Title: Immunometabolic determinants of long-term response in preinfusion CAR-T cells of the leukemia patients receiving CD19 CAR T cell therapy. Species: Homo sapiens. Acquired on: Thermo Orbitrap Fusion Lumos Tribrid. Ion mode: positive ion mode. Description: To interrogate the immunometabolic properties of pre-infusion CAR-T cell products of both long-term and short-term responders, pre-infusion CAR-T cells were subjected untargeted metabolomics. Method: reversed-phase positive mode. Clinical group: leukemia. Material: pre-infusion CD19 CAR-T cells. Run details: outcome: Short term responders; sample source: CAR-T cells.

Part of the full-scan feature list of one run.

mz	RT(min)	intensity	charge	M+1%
113.1072	12.55	4.0e5	-	-
159.1127	12.56	1.1e6	-	-
131.0814	12.56	2.1e5	-	-
113.0709	12.61	4.4e5	1	8
126.1026	12.62	2.6e5	-	-
111.0916	12.62	2.2e5	-	-
154.9903	12.63	9.1e5	-	-
131.0814	12.63	3.1e5	-	-
141.0658	12.64	3.8e5	-	-
140.0818	12.65	8.0e5	1	8
113.0709	12.66	4.4e5	-	-
127.0866	12.68	8.4e5	1	8
140.0818	12.69	9.7e5	1	6
116.0526	12.69	2.4e5	-	-
255.1775	12.69	1.8e5	-	-
197.1033	12.70	5.7e5	-	-
115.0865	12.70	5.0e5	1	7
141.0658	12.70	4.7e5	-	-
179.0928	12.70	4.3e5	1	12
125.0709	12.70	3.3e5	-	-
173.1284	12.71	7.6e5	1	10
113.1073	12.71	6.2e5	-	-
129.1022	12.71	5.5e5	1	7
187.1078	12.71	3.6e5	-	-
124.0393	12.71	3.5e5	1	7
201.1234	12.71	3.1e5	-	-
185.0922	12.72	4.0e5	1	10
145.0972	12.72	3.2e5	-	-
125.9862	12.73	7.9e5	-	-
130.0079	12.73	6.8e5	-	-
171.9929	12.73	4.8e5	-	-
111.9844	12.73	2.3e5	-	-
111.9683	12.73	1.7e5	-	-
115.0865	12.75	4.3e5	-	-
176.9720	12.76	4.3e5	-	-
143.0396	12.77	7.9e5	1	7
162.9981	12.78	2.3e5	-	-
139.9821	12.79	5.0e5	-	-
130.0079	12.83	7.1e5	-	-
303.8839	12.87	1.7e5	-	-
114.0549	12.91	2.6e5	-	-
130.0079	12.95	8.4e5	-	-
156.9660	12.95	3.0e5	-	-
148.9771	12.95	2.3e5	-	-
127.0866	12.96	5.3e5	-	-
114.0548	12.96	2.8e5	-	-
115.0865	12.97	4.4e5	-	-
126.0549	12.97	3.3e5	-	-
129.0658	12.97	3.0e5	-	-
125.0363	12.98	4.0e5	-	-
463.1473	13.00	1.9e5	-	-
130.9664	13.01	7.7e5	-	-
115.0865	13.01	4.5e5	-	-
120.0236	13.02	5.4e5	-	-
130.0498	13.02	2.9e5	-	-
124.0393	13.03	4.5e5	-	-
131.9742	13.03	1.9e5	-	-
128.9507	13.05	9.2e5	-	-
139.9821	13.05	8.2e5	-	-
102.0130	13.06	3.2e5	-	-
139.0501	13.06	2.3e5	-	-
132.1212	13.06	1.8e5	-	-
130.0079	13.07	8.9e5	-	-
113.1073	13.07	5.5e5	-	-
193.9891	13.08	2.1e5	-	-
114.0549	13.09	3.3e5	-	-
115.0865	13.11	4.6e5	-	-
113.1073	13.12	5.6e5	-	-
207.9853	13.13	1.8e5	-	-
137.0708	13.13	1.6e5	-	-
124.0393	13.14	4.4e5	-	-
462.1467	13.17	4.3e5	-	-
130.9663	13.20	6.5e5	-	-
113.1073	13.20	5.9e5	-	-
167.0895	13.20	2.4e5	-	-
120.0236	13.21	5.9e5	-	-
148.0186	13.21	2.9e5	-	-
186.9564	13.22	1.0e6	-	-
130.0079	13.22	9.1e5	-	-
114.9714	13.22	3.7e5	-	-
172.9770	13.23	5.2e5	-	-
125.0363	13.23	4.5e5	-	-
137.1324	13.24	4.4e5	-	-
241.1983	13.25	1.5e6	-	-
124.0393	13.25	5.1e5	-	-
182.9853	13.26	8.2e5	-	-
130.9664	13.26	6.3e5	-	-
114.0549	13.27	3.7e5	-	-
127.0866	13.30	4.8e5	-	-
115.0865	13.30	4.7e5	-	-
130.0079	13.32	9.1e5	-	-
114.0549	13.34	3.9e5	-	-
178.2853	13.34	1.6e5	-	-
139.9821	13.36	9.8e5	-	-
130.0079	13.36	9.0e5	-	-
120.0236	13.36	6.2e5	-	-
124.0393	13.36	5.2e5	-	-
137.1324	13.37	5.6e5	-	-
113.1073	13.38	5.9e5	-	-
129.0658	13.38	4.1e5	-	-
137.0708	13.38	1.8e5	-	-
115.0865	13.39	4.9e5	-	-
130.0498	13.42	4.5e5	-	-
178.2835	13.42	1.8e5	-	-
200.9722	13.43	4.5e5	-	-
129.0658	13.46	4.1e5	-	-
236.9388	13.48	2.9e5	-	-
170.0811	13.49	4.1e5	-	-
178.2856	13.49	1.9e5	-	-
130.0079	13.50	9.4e5	-	-
124.0393	13.50	5.2e5	-	-
127.0866	13.50	4.8e5	-	-
114.0549	13.50	4.4e5	-	-
139.0501	13.50	3.1e5	-	-
242.2016	13.50	2.0e5	-	-
137.1324	13.53	6.6e5	-	-
125.0363	13.54	5.6e5	-	-
127.0390	13.54	4.7e5	-	-
128.9507	13.55	7.2e5	-	-
141.0658	13.55	7.2e5	-	-
124.0393	13.55	5.4e5	-	-
114.0549	13.55	4.3e5	-	-
130.0498	13.56	5.2e5	-	-
178.2834	13.58	2.1e5	-	-
129.0658	13.61	4.3e5	-	-
123.1168	13.61	2.0e5	-	-
128.9507	13.63	7.1e5	-	-
131.0523	13.64	2.3e5	-	-
141.0658	13.65	6.7e5	-	-
172.0184	13.65	2.0e5	-	-
139.0501	13.69	3.2e5	-	-
270.2423	13.70	3.1e5	-	-
120.0236	13.71	6.2e5	-	-
130.9664	13.71	5.4e5	-	-
114.0549	13.71	4.4e5	-	-
159.9691	13.76	6.0e5	-	-
114.0548	13.76	4.4e5	-	-
178.2831	13.76	2.1e5	-	-
137.1324	13.77	6.8e5	-	-
130.0498	13.77	5.4e5	-	-
128.9507	13.80	6.1e5	-	-
125.0363	13.81	6.5e5	-	-
149.0234	13.82	1.8e5	-	-
193.1224	13.82	1.8e5	-	-
139.0501	13.83	3.3e5	-	-
244.2456	13.83	1.7e5	-	-
139.9821	13.84	1.2e6	-	-
130.0079	13.84	8.8e5	-	-
115.0865	13.84	5.0e5	-	-
122.0193	13.84	3.1e5	-	-
169.0607	13.84	1.7e5	-	-
113.1073	13.85	6.0e5	-	-
169.0971	13.85	1.8e5	-	-
141.0658	13.86	7.5e5	-	-
114.0549	13.86	4.7e5	-	-
115.0865	13.87	5.1e5	-	-
132.0655	13.87	3.7e5	-	-
131.0522	13.87	2.6e5	-	-
139.9632	13.87	2.0e5	-	-
124.0393	13.88	6.4e5	1	10
130.0498	13.89	5.7e5	-	-
111.0552	13.89	3.8e5	-	-
126.0549	13.90	5.8e5	-	-
127.0390	13.90	5.5e5	-	-
125.9862	13.91	4.6e5	-	-
132.0035	13.91	3.3e5	-	-
123.1168	13.93	2.1e5	-	-
352.3397	13.93	1.8e5	-	-
167.9770	13.93	1.7e5	-	-
137.0709	13.97	1.9e5	-	-
127.0389	13.98	5.6e5	-	-
137.1324	13.99	8.1e5	-	-
126.1365	13.99	2.0e5	-	-
114.0549	14.00	4.8e5	-	-
128.0192	14.00	3.0e5	-	-
135.1168	14.00	2.5e5	-	-
150.0142	14.01	2.5e5	-	-
121.1012	14.01	1.7e5	-	-
115.0865	14.04	5.1e5	-	-
127.0753	14.04	2.2e5	-	-
130.0498	14.05	5.7e5	-	-
173.0920	14.05	3.7e5	-	-
124.0393	14.06	6.7e5	-	-
113.1073	14.06	6.5e5	-	-
157.0972	14.06	4.6e5	-	-
116.0705	14.06	2.4e5	-	-
128.9507	14.07	5.2e5	-	-
185.1537	14.07	1.7e5	-	-
115.0389	14.08	1.9e5	-	-
169.0859	14.09	2.1e5	-	-
137.1324	14.10	7.5e5	-	-
114.0549	14.10	4.4e5	-	-
114.0549	14.13	4.8e5	-	-
178.2857	14.13	2.1e5	-	-
127.0389	14.14	6.1e5	-	-
129.0658	14.14	5.0e5	-	-
374.0810	14.14	3.3e5	-	-
283.0480	14.14	2.0e5	-	-
123.1168	14.14	2.0e5	-	-
135.9453	14.15	4.6e5	-	-
331.0023	14.16	2.2e5	-	-
124.0393	14.18	6.6e5	1	9
171.1379	14.18	2.6e5	-	-
130.0079	14.19	7.9e5	-	-
149.0449	14.19	5.2e5	-	-
167.1066	14.19	2.1e5	-	-
113.1072	14.20	6.0e5	1	9
114.0548	14.20	4.6e5	-	-
521.1369	14.20	2.4e5	-	-
178.2858	14.21	2.1e5	-	-
159.0764	14.21	2.0e5	-	-
113.0345	14.22	6.5e5	-	-
111.0552	14.22	4.1e5	-	-
111.0440	14.22	1.9e5	-	-
130.0497	14.23	5.3e5	-	-
359.0285	14.23	2.8e5	-	-
125.0961	14.23	2.0e5	-	-
126.0549	14.26	5.7e5	-	-
143.0339	14.26	2.2e5	-	-
113.9636	14.27	1.2e6	-	-
155.1067	14.27	1.9e5	-	-
135.9453	14.28	5.0e5	-	-
115.0865	14.28	4.8e5	-	-
137.0651	14.28	3.7e5	-	-
140.0342	14.29	1.8e5	-	-
268.9784	14.30	5.7e5	-	-
139.0753	14.30	2.9e5	-	-
472.4436	14.30	2.8e5	-	-
167.0815	14.30	1.6e5	-	-
151.0754	14.30	1.6e5	-	-
137.1324	14.31	8.5e5	-	-
110.0600	14.33	2.0e5	-	-
139.9821	14.34	1.1e6	-	-
126.0549	14.34	5.2e5	-	-
226.0426	14.35	1.7e5	-	-
138.0549	14.36	2.6e5	-	-
142.0499	14.36	2.2e5	-	-
123.0805	14.36	2.0e5	-	-
113.9636	14.37	1.2e6	-	-
137.1324	14.37	9.2e5	-	-
471.4411	14.37	6.8e5	-	-
127.0389	14.37	6.1e5	1	14
126.0549	14.37	5.7e5	-	-
135.9453	14.37	5.6e5	-	-
229.0016	14.37	3.1e5	-	-
224.0633	14.38	9.6e5	-	-
358.0676	14.38	6.6e5	-	-
109.1011	14.38	3.5e5	-	-
125.0709	14.38	3.3e5	-	-
286.9890	14.38	2.3e5	-	-
113.0233	14.38	1.9e5	-	-
139.0501	14.39	3.9e5	-	-
123.1168	14.39	2.4e5	-	-
153.0911	14.39	2.2e5	-	-
183.0765	14.39	1.7e5	-	-
167.0554	14.40	3.6e5	-	-
301.0588	14.41	3.9e5	-	-
131.0523	14.42	3.1e5	-	-
178.2829	14.43	2.4e5	-	-
129.0546	14.43	1.6e5	-	-
135.9453	14.44	5.5e5	-	-
145.1336	14.46	2.7e5	-	-
137.0709	14.46	2.1e5	-	-
430.0893	14.46	1.9e5	-	-
127.0389	14.47	6.2e5	-	-
127.0502	14.47	2.7e5	-	-
593.1576	14.47	2.1e5	-	-
141.1273	14.47	1.6e5	-	-
178.2858	14.48	2.3e5	-	-
197.1536	14.48	2.0e5	-	-
114.0549	14.49	5.0e5	-	-
151.1118	14.50	1.7e5	-	-
113.9636	14.51	1.3e6	-	-
130.0079	14.51	7.8e5	-	-
128.9507	14.51	5.0e5	-	-
115.0501	14.51	3.6e5	-	-
129.1274	14.52	2.3e5	-	-
169.1223	14.53	1.7e5	-	-
163.1481	14.53	1.6e5	-	-
137.1324	14.54	8.1e5	-	-
130.0079	14.54	7.1e5	-	-
113.0345	14.54	6.6e5	-	-
124.0393	14.54	6.5e5	-	-
153.0659	14.54	2.4e5	-	-
120.0556	14.54	1.7e5	-	-
143.0815	14.55	1.4e6	-	-
327.0083	14.55	6.1e5	-	-
447.1179	14.55	4.0e5	-	-
128.0192	14.55	2.9e5	-	-
128.0706	14.55	2.3e5	-	-
390.1121	14.55	1.7e5	-	-
183.1745	14.55	1.6e5	-	-
113.1073	14.56	6.7e5	-	-
135.9453	14.56	5.4e5	-	-
114.0549	14.56	4.8e5	-	-
125.0597	14.56	2.0e5	-	-
134.9868	14.56	1.8e5	-	-
145.0680	14.57	3.9e5	-	-
165.0658	14.57	1.8e5	-	-
139.9821	14.58	1.1e6	-	-
130.0498	14.58	6.2e5	-	-
375.0955	14.58	6.0e5	-	-
115.0865	14.58	4.8e5	-	-
131.0523	14.58	2.6e5	-	-
137.0593	14.58	2.4e5	-	-
371.1235	14.59	3.3e5	-	-
246.2329	14.59	2.4e5	-	-
110.0086	14.59	2.1e5	-	-
225.0607	14.60	7.8e5	-	-
227.2191	14.60	6.8e5	-	-
114.0549	14.60	4.6e5	-	-
282.0510	14.60	2.6e5	-	-
127.0753	14.61	2.2e5	-	-
157.0608	14.61	1.8e5	-	-
124.0393	14.62	6.3e5	-	-
129.0658	14.62	4.9e5	-	-
141.0910	14.62	2.4e5	-	-
113.0596	14.62	2.3e5	-	-
130.0498	14.63	6.1e5	-	-
113.1072	14.63	6.0e5	-	-
155.0815	14.63	5.2e5	-	-
171.0764	14.63	3.7e5	-	-
160.1161	14.63	1.7e5	-	-
359.0643	14.64	2.0e5	-	-
144.0656	14.65	3.2e5	-	-
137.1324	14.66	8.0e5	-	-
371.0736	14.66	3.7e5	-	-
139.0501	14.66	3.5e5	-	-
503.1075	14.66	3.2e5	-	-
107.0855	14.66	2.1e5	-	-
329.0053	14.67	5.9e5	-	-
130.0498	14.67	5.7e5	-	-
155.0703	14.67	2.0e5	-	-
127.0389	14.68	6.6e5	-	-
199.1693	14.68	6.3e5	-	-
389.1118	14.68	5.4e5	-	-
114.0549	14.68	5.4e5	-	-
156.0655	14.68	1.7e5	-	-
429.0887	14.69	5.4e5	-	-
227.0223	14.69	5.3e5	-	-
504.1083	14.69	2.0e5	-	-
111.0804	14.69	1.8e5	-	-
136.0215	14.69	1.7e5	-	-
281.0510	14.70	1.3e6	-	-
137.1324	14.70	8.8e5	-	-
299.0795	14.70	5.3e5	-	-
371.1290	14.70	3.5e5	-	-
283.0304	14.71	5.8e5	-	-
145.0496	14.71	4.5e5	-	-
125.0363	14.72	6.3e5	-	-
130.0498	14.72	5.9e5	-	-
158.0812	14.72	1.6e5	-	-
124.0393	14.73	6.2e5	-	-
137.0709	14.73	2.0e5	-	-
285.0097	14.74	5.8e5	-	-
129.0658	14.74	5.0e5	-	-
128.0192	14.74	3.0e5	-	-
181.1588	14.74	1.9e5	-	-
143.1067	14.74	1.8e5	-	-
114.0549	14.76	4.5e5	-	-
113.9636	14.77	1.1e6	-	-
130.0079	14.77	7.0e5	-	-
113.0345	14.77	6.3e5	-	-
373.0807	14.78	1.1e6	-	-
298.0828	14.78	8.1e5	-	-
116.9661	14.78	4.0e5	-	-
112.0392	14.78	2.2e5	-	-
106.9919	14.78	1.6e5	-	-
113.1072	14.78	7.3e5	-	-
520.1394	14.78	3.9e5	-	-
107.9504	14.78	1.9e5	-	-
225.0430	14.79	1.1e6	-	-
163.9402	14.79	3.8e5	-	-
235.1694	14.79	3.2e5	-	-
375.0776	14.79	2.6e5	-	-
137.1323	14.80	7.7e5	-	-
152.0707	14.80	1.9e5	-	-
124.0393	14.81	6.6e5	-	-
139.1117	14.81	2.7e5	-	-
113.9636	14.82	1.2e6	-	-
139.9821	14.82	1.1e6	-	-
153.1274	14.82	8.8e5	-	-
157.0859	14.82	1.8e5	-	-
130.0079	14.83	6.9e5	-	-
127.0390	14.84	5.5e5	-	-
141.0546	14.84	1.8e5	-	-
371.0792	14.85	3.1e5	-	-
519.1388	14.86	7.1e5	-	-
446.1206	14.86	7.1e5	-	-
114.0549	14.86	4.7e5	-	-
157.1223	14.87	1.6e5	-	-
137.1324	14.88	8.1e5	-	-
178.2832	14.88	2.2e5	-	-
